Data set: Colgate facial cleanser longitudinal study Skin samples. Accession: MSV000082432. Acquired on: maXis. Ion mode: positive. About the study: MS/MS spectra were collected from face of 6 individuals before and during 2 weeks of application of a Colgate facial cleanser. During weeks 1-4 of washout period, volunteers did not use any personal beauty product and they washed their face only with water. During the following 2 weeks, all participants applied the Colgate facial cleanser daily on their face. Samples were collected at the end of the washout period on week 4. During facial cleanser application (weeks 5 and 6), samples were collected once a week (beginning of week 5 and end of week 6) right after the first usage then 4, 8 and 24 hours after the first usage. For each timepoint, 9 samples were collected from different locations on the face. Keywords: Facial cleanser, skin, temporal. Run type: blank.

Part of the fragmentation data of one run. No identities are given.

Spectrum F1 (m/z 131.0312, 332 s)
mz_values: [86.071, 103.949, 113.964, 121.965, 131.030]
intensity_values: [3, 6, 12, 9, 100]

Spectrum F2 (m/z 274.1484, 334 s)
mz_values: [75.042, 82.075, 91.040, 148.131, 166.108, 169.184, 199.043, 215.056, 218.187, 235.081, 239.223, 240.153, 256.234, 257.200]
intensity_values: [46, 25, 100, 24, 14, 18, 15, 11, 16, 19, 14, 29, 14, 18]

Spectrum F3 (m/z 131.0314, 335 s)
mz_values: [102.092, 113.970, 131.030]
intensity_values: [22, 27, 100]

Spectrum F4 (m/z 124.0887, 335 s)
mz_values: [123.961, 124.022, 124.086, 124.119]
intensity_values: [36, 25, 100, 20]

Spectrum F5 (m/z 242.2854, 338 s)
mz_values: [133.096, 141.084, 181.124, 181.162, 189.161, 195.062, 200.199, 242.287]
intensity_values: [14, 10, 15, 5, 9, 9, 9, 100]

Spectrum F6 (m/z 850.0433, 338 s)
mz_values: [236.962, 245.936, 256.959, 309.212, 328.008, 431.942, 451.946, 543.958, 544.953, 675.984, 695.027, 807.995, 808.993, 850.044]
intensity_values: [10, 14, 15, 12, 10, 19, 16, 23, 10, 12, 13, 100, 12, 23]

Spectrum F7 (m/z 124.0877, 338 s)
mz_values: [123.041, 123.111, 123.963, 124.035, 124.088]
intensity_values: [20, 29, 82, 21, 100]

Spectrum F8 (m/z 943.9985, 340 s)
mz_values: [101.060, 346.986, 523.301, 551.110, 565.521, 585.521, 627.482, 644.897, 796.397, 889.304, 899.503, 943.994]
intensity_values: [21, 7, 8, 19, 10, 11, 7, 14, 10, 14, 5, 100]

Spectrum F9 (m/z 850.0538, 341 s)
mz_values: [235.970, 236.971, 239.096, 338.239, 340.942, 408.084, 563.651, 595.182, 635.988, 656.018, 675.980, 748.957, 808.017, 808.998]
intensity_values: [9, 12, 11, 12, 10, 8, 10, 8, 9, 11, 16, 9, 100, 32]

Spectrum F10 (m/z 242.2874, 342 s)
mz_values: [139.100, 143.109, 151.116, 161.001, 183.060, 200.193, 223.197, 223.215, 224.126, 224.196, 240.211]
intensity_values: [64, 73, 62, 78, 52, 60, 100, 86, 79, 46, 46]

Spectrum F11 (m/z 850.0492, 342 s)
mz_values: [255.158, 256.967, 319.936, 328.818, 334.977, 344.009, 355.316, 385.146, 387.191, 416.930, 675.982, 807.995, 809.022, 850.040]
intensity_values: [8, 8, 7, 7, 8, 10, 9, 9, 7, 8, 16, 100, 9, 22]

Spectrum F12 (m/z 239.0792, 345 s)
mz_values: [119.086, 129.076, 130.079, 131.026, 175.046, 221.151, 223.155]
intensity_values: [28, 23, 33, 100, 27, 32, 7]

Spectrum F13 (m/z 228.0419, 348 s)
mz_values: [120.962, 122.106, 126.102, 135.115, 150.064, 187.099, 188.063, 210.823, 228.041]
intensity_values: [20, 28, 20, 31, 12, 18, 5, 23, 100]

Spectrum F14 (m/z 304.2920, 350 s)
mz_values: [91.062, 95.095, 97.071, 101.061, 123.118, 133.003, 211.205, 250.229, 265.037, 265.106, 265.134, 270.193, 300.109]
intensity_values: [100, 54, 53, 45, 53, 60, 61, 43, 38, 38, 13, 40, 21]

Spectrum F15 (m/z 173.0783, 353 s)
mz_values: [90.899, 109.964, 127.960, 167.943, 173.076]
intensity_values: [9, 11, 6, 6, 100]

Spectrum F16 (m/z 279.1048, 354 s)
mz_values: [99.007, 117.016, 149.023, 155.072, 173.042, 174.044, 201.069, 204.057, 206.024, 247.087, 261.246, 262.228, 277.213, 279.104]
intensity_values: [8, 8, 30, 9, 100, 7, 7, 10, 6, 6, 10, 8, 9, 51]

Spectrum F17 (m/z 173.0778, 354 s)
mz_values: [113.059, 149.971, 167.027, 173.079]
intensity_values: [14, 13, 12, 100]

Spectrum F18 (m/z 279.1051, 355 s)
mz_values: [81.031, 99.003, 149.027, 150.022, 157.041, 173.043, 174.038, 184.110, 235.075, 249.049, 261.216, 261.246, 277.213, 279.103]
intensity_values: [21, 17, 31, 12, 8, 100, 12, 7, 10, 7, 13, 12, 20, 48]

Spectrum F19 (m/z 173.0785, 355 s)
mz_values: [138.979, 173.076]
intensity_values: [13, 100]

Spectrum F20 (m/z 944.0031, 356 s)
mz_values: [345.248, 383.114, 385.860, 407.192, 439.134, 543.869, 560.883, 563.233, 615.161, 650.569, 771.167, 899.041, 942.280, 943.991]
intensity_values: [26, 14, 20, 10, 11, 18, 14, 10, 14, 9, 19, 11, 11, 100]

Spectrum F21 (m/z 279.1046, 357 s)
mz_values: [81.029, 81.067, 121.103, 149.091, 150.024, 153.953, 173.041, 174.050, 183.033, 200.199, 205.083, 237.065, 261.242, 279.104]
intensity_values: [8, 7, 6, 7, 5, 5, 100, 8, 5, 6, 7, 6, 14, 27]

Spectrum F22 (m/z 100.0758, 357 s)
mz_values: [100.076, 100.113]
intensity_values: [100, 16]

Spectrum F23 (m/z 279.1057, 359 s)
mz_values: [81.027, 97.065, 98.998, 101.054, 157.043, 167.076, 173.042, 175.046, 188.066, 205.066, 234.054, 243.202, 265.156, 279.105]
intensity_values: [9, 14, 10, 6, 8, 9, 100, 8, 6, 6, 7, 9, 8, 38]

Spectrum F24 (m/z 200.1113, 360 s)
mz_values: [91.037, 115.074, 134.996, 137.131, 149.075, 153.958, 158.014, 164.975, 173.121, 177.978, 181.152, 183.104]
intensity_values: [100, 9, 4, 7, 10, 9, 6, 6, 7, 9, 12, 6]

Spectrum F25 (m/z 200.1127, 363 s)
mz_values: [75.042, 91.042, 91.115, 148.016, 182.130]
intensity_values: [10, 100, 5, 14, 20]

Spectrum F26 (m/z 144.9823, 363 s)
mz_values: [103.952, 121.967, 122.966, 131.964, 134.012, 144.981]
intensity_values: [7, 52, 5, 8, 9, 100]

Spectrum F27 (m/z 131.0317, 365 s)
mz_values: [97.028, 108.951, 111.972, 131.031]
intensity_values: [16, 9, 19, 100]

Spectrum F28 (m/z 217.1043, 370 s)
mz_values: [95.084, 187.020, 194.981, 198.194, 217.102]
intensity_values: [4, 21, 17, 17, 100]

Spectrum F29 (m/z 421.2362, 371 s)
mz_values: [121.955, 149.027, 171.100, 171.135, 191.104, 243.035, 253.998, 269.041, 293.161, 321.137, 399.097, 419.162, 419.243, 421.236]
intensity_values: [11, 14, 10, 15, 10, 10, 8, 19, 10, 22, 10, 11, 9, 100]

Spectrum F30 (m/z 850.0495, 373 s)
mz_values: [227.927, 245.943, 247.927, 289.216, 294.143, 317.062, 388.978, 523.959, 675.986, 676.936, 682.147, 807.994, 808.981, 850.038]
intensity_values: [13, 8, 8, 8, 12, 9, 12, 9, 10, 8, 8, 100, 14, 31]

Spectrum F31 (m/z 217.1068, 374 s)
mz_values: [75.047, 137.096, 160.002, 175.149, 199.061, 217.105]
intensity_values: [25, 24, 4, 11, 15, 100]

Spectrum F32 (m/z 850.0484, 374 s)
mz_values: [185.955, 241.961, 246.906, 291.190, 321.937, 452.948, 543.982, 583.978, 675.988, 777.495, 808.000, 808.998, 809.042, 850.039]
intensity_values: [15, 9, 10, 12, 10, 13, 12, 10, 22, 10, 100, 41, 16, 23]

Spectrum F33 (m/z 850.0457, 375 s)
mz_values: [107.088, 140.070, 238.960, 249.893, 278.970, 319.926, 451.953, 485.944, 543.981, 675.979, 807.995, 808.053, 808.992, 850.056]
intensity_values: [10, 11, 13, 12, 10, 10, 13, 12, 17, 11, 100, 13, 22, 35]

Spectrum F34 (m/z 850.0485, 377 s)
mz_values: [263.952, 274.132, 290.998, 391.959, 403.943, 451.975, 524.478, 563.975, 583.987, 625.510, 694.991, 807.997, 808.988, 820.405]
intensity_values: [9, 12, 7, 7, 7, 14, 10, 7, 8, 7, 8, 100, 21, 8]

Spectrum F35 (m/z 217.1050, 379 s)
mz_values: [139.107, 149.959, 154.998, 161.000, 167.976, 173.094, 196.005]
intensity_values: [18, 70, 54, 64, 87, 51, 100]

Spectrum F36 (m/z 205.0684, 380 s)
mz_values: [81.031, 99.005, 100.012, 105.040, 107.088, 117.019, 150.017, 153.989, 157.049, 175.018, 191.062, 205.065]
intensity_values: [10, 86, 13, 2, 11, 16, 12, 13, 23, 14, 11, 100]

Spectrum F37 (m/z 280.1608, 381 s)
mz_values: [99.007, 107.071, 109.089, 123.116, 149.023, 150.012, 150.032, 151.017, 173.042, 205.081, 239.204, 241.224, 261.223, 261.248]
intensity_values: [16, 14, 16, 13, 78, 12, 13, 17, 100, 36, 17, 15, 18, 14]

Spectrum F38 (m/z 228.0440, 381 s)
mz_values: [109.102, 121.101, 169.081, 169.196, 176.960, 181.116, 185.048, 191.189, 209.198, 210.191, 212.175, 228.046]
intensity_values: [13, 6, 16, 13, 13, 20, 6, 10, 18, 5, 8, 100]

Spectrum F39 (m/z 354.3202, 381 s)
mz_values: [99.065, 111.060, 123.982, 127.108, 143.058, 175.948, 231.144, 250.139, 275.088, 293.119, 331.301, 332.307, 354.315]
intensity_values: [35, 17, 18, 28, 23, 21, 18, 21, 5, 36, 100, 57, 34]

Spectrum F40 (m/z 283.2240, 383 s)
mz_values: [84.961, 100.109, 182.915, 225.223, 228.201, 241.143, 242.021, 242.245, 247.247, 253.113, 265.201, 265.252, 280.890, 283.227]
intensity_values: [10, 7, 8, 6, 6, 4, 8, 7, 8, 6, 6, 6, 5, 100]

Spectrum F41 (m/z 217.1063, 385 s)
mz_values: [104.950, 111.047, 175.994, 176.937, 181.087, 182.038, 217.103]
intensity_values: [11, 17, 15, 5, 17, 12, 100]

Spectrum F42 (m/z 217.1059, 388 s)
mz_values: [173.062, 217.104]
intensity_values: [13, 100]

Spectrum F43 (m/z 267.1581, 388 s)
mz_values: [83.049, 95.085, 137.130, 143.072, 169.075, 179.015, 191.088, 195.020, 207.077, 265.230, 267.156]
intensity_values: [26, 27, 15, 21, 12, 21, 20, 15, 25, 29, 100]

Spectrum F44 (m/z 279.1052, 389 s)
mz_values: [81.031, 99.006, 107.066, 130.027, 149.023, 150.022, 157.053, 163.111, 173.040, 188.067, 218.114, 233.190, 259.114, 279.105]
intensity_values: [15, 9, 7, 11, 19, 8, 7, 8, 100, 9, 7, 10, 7, 33]

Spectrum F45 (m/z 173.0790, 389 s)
mz_values: [95.081, 97.025, 99.007, 149.938, 173.080]
intensity_values: [12, 11, 13, 10, 100]

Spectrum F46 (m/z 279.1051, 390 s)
mz_values: [81.031, 99.005, 116.971, 145.050, 149.022, 173.043, 174.044, 175.046, 205.120, 261.111, 261.239, 262.287, 276.140, 279.106]
intensity_values: [9, 6, 6, 7, 11, 100, 10, 5, 6, 6, 15, 6, 5, 29]

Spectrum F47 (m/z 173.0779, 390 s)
mz_values: [102.013, 111.043, 115.033, 137.099, 149.939, 173.079]
intensity_values: [9, 6, 10, 6, 7, 100]

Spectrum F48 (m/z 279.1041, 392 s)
mz_values: [81.027, 99.006, 149.023, 157.044, 173.044, 174.046, 175.038, 175.049, 179.994, 199.202, 201.078, 220.142, 237.064, 261.256]
intensity_values: [13, 18, 28, 10, 100, 6, 10, 9, 9, 6, 8, 8, 9, 14]

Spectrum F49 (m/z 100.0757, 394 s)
mz_values: [100.076, 100.110]
intensity_values: [100, 11]

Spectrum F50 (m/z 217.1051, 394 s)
mz_values: [95.083, 168.110, 185.051, 189.993, 202.118, 217.102]
intensity_values: [10, 4, 10, 5, 10, 100]

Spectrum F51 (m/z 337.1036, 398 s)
mz_values: [144.102, 151.092, 181.086, 247.089, 254.139, 278.195, 279.200, 297.215, 321.191, 335.125, 335.216, 337.101]
intensity_values: [10, 9, 12, 8, 10, 3, 9, 8, 11, 5, 8, 100]

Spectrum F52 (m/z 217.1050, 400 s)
mz_values: [119.078, 121.019, 139.073, 201.158, 202.076, 217.104]
intensity_values: [12, 10, 10, 7, 6, 100]

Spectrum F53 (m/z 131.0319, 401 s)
mz_values: [86.095, 99.002, 113.061, 119.012, 121.963, 131.031]
intensity_values: [15, 18, 5, 24, 27, 100]

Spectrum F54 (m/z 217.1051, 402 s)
mz_values: [170.018, 171.043, 175.979, 194.934, 201.116, 217.103]
intensity_values: [14, 14, 15, 9, 5, 100]

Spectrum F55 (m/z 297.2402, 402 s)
mz_values: [107.083, 154.045, 163.143, 185.160, 197.082, 214.023, 239.132, 253.252, 261.141, 280.242, 285.248, 297.238]
intensity_values: [13, 10, 12, 7, 7, 7, 8, 8, 6, 10, 6, 100]

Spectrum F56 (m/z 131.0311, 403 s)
mz_values: [103.955, 131.033]
intensity_values: [14, 100]

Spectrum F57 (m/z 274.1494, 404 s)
mz_values: [89.060, 91.040, 97.060, 169.200, 185.137, 197.047, 209.191, 216.094, 238.052, 239.168, 256.226, 259.173, 259.232, 270.968]
intensity_values: [74, 94, 99, 21, 100, 84, 69, 49, 88, 47, 70, 61, 56, 47]

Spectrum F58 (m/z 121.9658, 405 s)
mz_values: [104.219, 121.967]
intensity_values: [4, 100]

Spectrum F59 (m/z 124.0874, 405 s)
mz_values: [123.092, 123.965, 124.045, 124.087]
intensity_values: [8, 16, 17, 100]

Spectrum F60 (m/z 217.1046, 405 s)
mz_values: [111.043, 121.032, 128.071, 166.069, 183.102, 190.051, 217.105]
intensity_values: [5, 20, 17, 15, 12, 16, 100]

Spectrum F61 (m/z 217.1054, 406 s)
mz_values: [113.970, 151.114, 198.145, 217.103]
intensity_values: [13, 8, 16, 100]

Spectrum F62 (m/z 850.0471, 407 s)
mz_values: [248.911, 266.930, 299.953, 415.423, 538.946, 563.958, 655.991, 675.975, 696.007, 765.955, 791.864, 808.003, 809.000, 850.044]
intensity_values: [12, 14, 11, 15, 10, 12, 16, 33, 12, 11, 13, 100, 41, 43]

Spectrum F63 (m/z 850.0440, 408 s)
mz_values: [224.100, 297.043, 320.905, 322.819, 350.985, 358.822, 457.159, 521.272, 543.962, 547.211, 575.499, 677.019, 807.991, 809.009]
intensity_values: [13, 11, 19, 13, 16, 11, 11, 13, 12, 16, 11, 15, 100, 24]

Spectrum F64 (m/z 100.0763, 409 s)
mz_values: [100.077, 100.112]
intensity_values: [100, 29]

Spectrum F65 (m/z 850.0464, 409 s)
mz_values: [105.035, 307.992, 318.917, 418.234, 431.955, 471.948, 516.053, 523.249, 563.966, 593.023, 694.956, 808.002, 809.009, 850.046]
intensity_values: [11, 7, 8, 7, 12, 7, 13, 7, 7, 7, 7, 100, 10, 39]

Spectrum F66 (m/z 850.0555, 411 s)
mz_values: [175.983, 250.908, 328.980, 350.962, 471.003, 501.003, 543.972, 563.963, 656.006, 675.993, 717.493, 808.008, 809.015, 850.050]
intensity_values: [15, 14, 12, 11, 15, 11, 13, 18, 18, 20, 12, 100, 18, 42]

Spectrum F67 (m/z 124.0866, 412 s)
mz_values: [102.059, 108.163, 124.088]
intensity_values: [20, 24, 100]

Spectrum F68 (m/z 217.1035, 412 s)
mz_values: [116.076, 123.081, 149.061, 183.101, 199.134]
intensity_values: [73, 25, 81, 100, 51]

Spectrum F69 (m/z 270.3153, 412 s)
mz_values: [90.092, 99.046, 101.060, 125.130, 128.109, 139.017, 213.115, 216.014, 229.039, 235.197, 242.973, 251.158, 253.141, 270.318]
intensity_values: [21, 25, 15, 13, 18, 14, 14, 14, 16, 14, 19, 19, 11, 100]

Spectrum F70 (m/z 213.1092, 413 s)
mz_values: [128.959, 167.064]
intensity_values: [67, 100]

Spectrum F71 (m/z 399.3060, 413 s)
mz_values: [231.059, 257.086, 268.046, 277.166, 283.124, 317.204, 318.212, 325.299, 333.939, 340.048, 341.288, 365.148, 367.318, 399.311]
intensity_values: [14, 11, 13, 11, 12, 14, 10, 9, 10, 8, 11, 9, 11, 100]

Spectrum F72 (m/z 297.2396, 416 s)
mz_values: [95.087, 139.108, 151.149, 237.223, 249.062, 253.100, 257.250, 275.054, 280.063, 295.169, 295.197, 297.239]
intensity_values: [22, 11, 13, 7, 13, 17, 10, 15, 11, 27, 11, 100]

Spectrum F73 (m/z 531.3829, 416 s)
mz_values: [133.099, 186.993, 199.121, 225.017, 245.868, 267.145, 267.197, 277.143, 309.160, 310.898, 329.204, 434.941, 487.106, 531.386]
intensity_values: [16, 12, 8, 13, 13, 12, 12, 9, 11, 14, 10, 10, 11, 100]

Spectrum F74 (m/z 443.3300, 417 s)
mz_values: [138.060, 182.988, 200.120, 241.155, 266.089, 288.183, 291.103, 371.435, 384.160, 397.989, 399.030, 441.283]
intensity_values: [90, 42, 36, 76, 43, 53, 100, 31, 36, 26, 63, 37]

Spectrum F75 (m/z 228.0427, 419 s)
mz_values: [77.969, 123.999, 149.050, 159.144, 169.157, 191.174, 203.913, 207.003, 211.165, 211.986]
intensity_values: [89, 100, 22, 69, 67, 65, 52, 75, 59, 68]

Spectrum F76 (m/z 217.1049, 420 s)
mz_values: [97.991, 150.991, 173.062, 184.954, 198.155, 217.106]
intensity_values: [17, 18, 5, 14, 23, 100]

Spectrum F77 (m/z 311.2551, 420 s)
mz_values: [161.087, 172.141, 173.008, 183.094, 213.118, 262.127, 309.068, 309.248, 311.253]
intensity_values: [10, 8, 17, 10, 11, 5, 12, 14, 100]

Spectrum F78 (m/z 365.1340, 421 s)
mz_values: [149.020, 205.061, 206.068, 266.298, 299.128, 303.228, 319.150, 331.293, 341.013, 345.076, 361.221, 363.186, 363.246, 365.139]
intensity_values: [16, 11, 13, 17, 15, 12, 38, 20, 11, 15, 20, 25, 23, 100]

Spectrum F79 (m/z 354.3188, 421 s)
mz_values: [97.099, 99.060, 121.064, 237.053, 237.114, 295.147, 302.085, 313.138, 313.291, 323.152, 330.165, 331.302, 332.300, 354.319]
intensity_values: [11, 9, 14, 6, 6, 11, 9, 8, 8, 7, 9, 60, 18, 100]

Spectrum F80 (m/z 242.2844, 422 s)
mz_values: [113.063, 197.192, 199.093, 242.282]
intensity_values: [12, 14, 13, 100]

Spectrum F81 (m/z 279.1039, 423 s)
mz_values: [81.033, 149.021, 157.042, 173.040, 191.137, 205.042, 218.117, 236.998, 237.949, 240.960, 245.143, 255.127, 261.236, 277.187]
intensity_values: [14, 14, 9, 100, 17, 10, 10, 10, 5, 13, 10, 9, 19, 4]

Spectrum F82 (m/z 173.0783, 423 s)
mz_values: [92.972, 120.024, 131.930, 139.990, 149.937, 153.983, 173.078]
intensity_values: [14, 10, 20, 15, 5, 4, 100]

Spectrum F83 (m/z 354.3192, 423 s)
mz_values: [80.949, 149.104, 183.106, 244.996, 311.870, 313.291, 320.147, 320.263, 331.302, 332.210, 332.308, 349.808, 352.251, 354.318]
intensity_values: [14, 9, 10, 13, 14, 24, 11, 13, 100, 9, 36, 11, 10, 88]

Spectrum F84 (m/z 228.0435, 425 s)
mz_values: [111.966, 120.069, 159.128, 209.154, 221.093, 228.044]
intensity_values: [11, 9, 14, 17, 18, 100]

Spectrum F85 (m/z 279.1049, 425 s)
mz_values: [99.006, 117.091, 121.103, 145.160, 173.041, 174.050, 175.169, 177.089, 191.027, 243.126, 249.104, 261.253, 279.109]
intensity_values: [31, 15, 42, 15, 100, 20, 7, 15, 14, 12, 9, 13, 69]

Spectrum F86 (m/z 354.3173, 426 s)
mz_values: [115.058, 127.094, 149.083, 155.174, 175.151, 189.098, 209.074, 230.143, 251.262, 292.064, 313.295, 331.307, 332.310, 354.315]
intensity_values: [32, 35, 37, 37, 31, 41, 35, 42, 36, 41, 61, 72, 38, 100]

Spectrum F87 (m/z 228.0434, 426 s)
mz_values: [95.085, 169.116, 192.182, 209.195, 210.155, 211.126, 212.130, 228.043]
intensity_values: [27, 16, 14, 18, 4, 24, 15, 100]

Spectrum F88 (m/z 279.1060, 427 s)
mz_values: [81.034, 99.004, 107.073, 115.075, 149.020, 157.058, 161.021, 173.043, 174.041, 202.067, 205.088, 213.162, 261.242, 279.105]
intensity_values: [11, 23, 13, 9, 10, 12, 10, 100, 21, 9, 13, 10, 18, 69]

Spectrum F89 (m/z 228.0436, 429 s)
mz_values: [162.017, 183.100, 209.147, 213.114, 226.214, 228.044]
intensity_values: [11, 13, 21, 14, 22, 100]

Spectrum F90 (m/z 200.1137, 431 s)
mz_values: [91.038, 115.000, 116.973, 146.960, 169.080, 179.994, 185.880]
intensity_values: [100, 86, 95, 70, 19, 86, 43]

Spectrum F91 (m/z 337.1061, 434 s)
mz_values: [103.074, 137.098, 154.044, 209.189, 225.097, 254.020, 265.055, 273.242, 282.135, 302.212, 335.224, 337.104]
intensity_values: [8, 9, 2, 7, 6, 6, 7, 2, 5, 9, 12, 100]
